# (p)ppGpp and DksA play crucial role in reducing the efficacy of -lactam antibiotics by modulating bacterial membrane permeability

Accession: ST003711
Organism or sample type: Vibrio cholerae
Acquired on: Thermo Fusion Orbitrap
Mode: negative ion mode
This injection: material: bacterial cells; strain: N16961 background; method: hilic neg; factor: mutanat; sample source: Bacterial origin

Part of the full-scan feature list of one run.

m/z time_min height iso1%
169.8771 19.83 1.9e4 -
432.8154 19.83 1.2e4 -
78.9187 19.83 7.8e3 -
232.9791 19.83 7.7e3 -
244.9612 19.86 9.0e3 -
154.9472 19.86 8.3e3 -
566.7695 19.86 6.3e3 -
492.7717 19.86 5.3e3 -
662.7670 19.86 5.1e3 -
108.0214 19.89 5.8e3 -
189.0894 19.92 6.2e3 -
452.8181 19.92 5.4e3 -
544.7410 19.92 4.7e3 -
262.8456 19.94 1.3e4 -
410.8262 19.94 5.5e3 -
396.8578 19.94 4.9e3 -
466.8129 19.97 1.5e4 -
196.9943 19.97 1.4e4 -
416.8413 19.97 6.8e3 -
426.8007 19.97 5.7e3 -
622.7493 19.97 4.8e3 -
348.7863 20.00 7.6e3 -
298.8806 20.03 5.6e3 -
160.9681 20.03 5.1e3 -
485.2045 20.03 5.1e3 -
215.0099 20.03 5.0e3 -
272.8562 20.06 2.3e4 -
296.8825 20.06 2.3e4 -
540.7456 20.06 8.6e3 -
530.7925 20.06 6.4e3 -
246.8716 20.06 6.0e3 -
101.0606 20.09 4.1e4 -
372.8127 20.09 9.4e3 -
468.7923 20.09 8.0e3 -
498.7349 20.09 7.2e3 -
514.8185 20.09 6.9e3 -
508.7273 20.09 5.4e3 -
158.9700 20.12 5.0e4 -
270.8588 20.12 4.2e4 -
468.8105 20.12 1.2e4 -
312.8488 20.12 8.0e3 -
352.8677 20.12 5.2e3 -
157.1233 20.15 3.9e4 -
336.8365 20.15 7.4e3 -
378.8856 20.15 6.3e3 -
252.8926 20.18 3.4e4 -
318.8644 20.18 1.1e4 -
392.7971 20.18 8.9e3 -
157.0519 20.18 6.4e3 -
590.7490 20.18 5.6e3 -
160.9493 20.21 2.6e4 -
542.7430 20.21 9.3e3 -
362.8201 20.21 9.0e3 -
178.8404 20.21 8.6e3 -
254.8907 20.21 8.4e3 -
108.0213 20.21 6.5e3 -
180.8400 20.21 6.3e3 -
118.9181 20.21 5.2e3 -
354.8412 20.24 6.3e3 -
542.7251 20.24 5.4e3 -
116.9723 20.27 4.7e4 -
236.8613 20.27 3.9e4 -
136.8916 20.27 2.4e4 -
236.9186 20.27 2.1e4 -
370.8150 20.27 1.6e4 -
135.8946 20.27 9.3e3 -
506.8054 20.27 7.5e3 -
156.0050 20.27 6.0e3 -
136.9414 20.27 4.8e3 -
328.8228 20.30 1.2e4 -
408.8284 20.30 1.1e4 -
588.7512 20.30 5.8e3 -
506.7480 20.33 7.4e3 -
490.7741 20.33 7.1e3 -
520.6961 20.33 5.3e3 -
414.8505 20.33 4.9e3 -
326.8252 20.36 2.6e4 -
328.8174 20.36 1.7e4 -
410.7686 20.36 9.6e3 -
426.7940 20.36 9.4e3 -
396.8387 20.36 7.2e3 -
564.7068 20.36 6.0e3 -
526.7689 20.39 7.0e3 -
460.7973 20.39 6.7e3 -
566.7045 20.39 6.1e3 -
604.7254 20.39 5.9e3 -
458.7165 20.39 5.8e3 -
518.6982 20.42 1.1e4 -
428.7916 20.42 9.9e3 -
386.7814 20.42 7.8e3 -
294.8199 20.42 7.8e3 -
576.6573 20.42 4.7e3 -
424.8023 20.45 1.2e4 -
238.8594 20.45 9.9e3 -
108.0214 20.45 6.3e3 -
394.7946 20.45 5.3e3 -
434.7947 20.45 5.0e3 -
116.9594 20.48 1.6e4 -
310.8513 20.48 1.5e4 -
220.8873 20.48 1.3e4 -
274.8355 20.48 8.9e3 -
402.7496 20.48 7.1e3 -
159.9922 20.48 6.1e3 -
600.7022 20.48 5.2e3 -
118.9181 20.48 5.2e3 -
442.7684 20.51 1.5e4 -
408.7710 20.51 1.3e4 -
372.7944 20.51 6.6e3 -
102.0640 20.51 4.7e3 -
228.8481 20.54 3.4e4 -
334.8384 20.54 1.9e4 -
161.9445 20.54 1.5e4 -
312.7916 20.54 1.1e4 -
446.7634 20.54 7.3e3 -
468.7269 20.54 6.7e3 -
558.6336 20.54 6.1e3 -
580.6807 20.54 5.6e3 -
272.8381 20.57 1.8e4 -
136.9225 20.57 1.5e4 -
230.8453 20.57 1.3e4 -
214.8714 20.57 6.9e3 -
362.7368 20.57 5.6e3 -
346.7887 20.59 2.2e4 -
310.7939 20.59 1.8e4 -
384.7839 20.59 9.9e3 -
484.7011 20.59 8.0e3 -
288.8041 20.59 7.7e3 -
482.7036 20.59 7.3e3 -
500.7295 20.59 7.1e3 -
508.7456 20.59 6.3e3 -
336.8177 20.59 5.5e3 -
196.9834 20.59 5.3e3 -
444.7659 20.62 1.6e4 -
484.7585 20.62 6.8e3 -
544.7223 20.62 6.8e3 -
582.6782 20.62 6.4e3 -
420.7787 20.62 6.3e3 -
442.9077 20.62 5.3e3 -
212.9574 20.65 9.2e3 -
444.7478 20.65 6.6e3 -
460.7139 20.65 6.5e3 -
298.1566 20.65 4.9e3 -
159.9652 20.68 2.0e4 -
94.9804 20.68 1.9e4 -
384.7266 20.68 8.9e3 -
322.8015 20.68 6.8e3 -
466.7296 20.68 6.8e3 -
520.6778 20.68 6.4e3 -
458.6592 20.68 6.1e3 -
74.9617 20.68 6.1e3 -
370.9912 20.68 4.9e3 -
212.8741 20.71 1.6e4 -
402.7559 20.71 1.0e4 -
340.7728 20.71 7.8e3 -
566.7692 20.71 5.1e3 -
446.7453 20.74 5.9e3 -
540.6628 20.74 5.3e3 -
230.8403 20.77 2.0e4 -
286.8068 20.77 9.7e3 -
404.7470 20.77 9.3e3 -
482.7609 20.77 6.0e3 -
298.8618 20.77 5.9e3 -
298.8806 20.77 5.4e3 -
232.8374 20.80 1.4e4 -
422.7187 20.80 9.9e3 -
436.6693 20.80 5.4e3 -
136.9414 20.80 5.0e3 -
348.7679 20.83 1.0e4 -
524.7715 20.83 5.0e3 -
114.9801 20.86 4.2e4 -
90.9357 20.86 2.1e4 -
346.7706 20.86 1.2e4 -
117.9546 20.86 8.8e3 -
320.8043 20.86 7.2e3 -
108.0214 20.86 6.3e3 -
504.7218 20.86 6.1e3 -
452.6437 20.86 6.0e3 -
344.7913 20.89 2.4e4 -
592.6309 20.89 6.7e3 -
434.7552 20.89 6.5e3 -
406.7446 20.89 5.9e3 -
576.6576 20.89 5.8e3 -
716.5486 20.89 4.9e3 -
330.8147 20.92 1.3e4 -
542.6597 20.92 7.1e3 -
516.7011 20.92 6.8e3 -
134.9255 20.95 4.0e4 -
306.7702 20.95 1.5e4 -
169.8770 20.95 1.1e4 -
92.9327 20.95 8.0e3 -
594.6286 20.95 4.9e3 -
100.9645 20.95 4.7e3 -
420.7213 20.98 1.8e4 -
378.7109 20.98 9.8e3 -
308.7675 20.98 6.1e3 -
246.8142 21.01 4.3e4 -
304.7782 21.01 1.3e4 -
572.5814 21.01 6.4e3 -
127.0763 21.01 6.1e3 -
248.8114 21.04 2.9e4 -
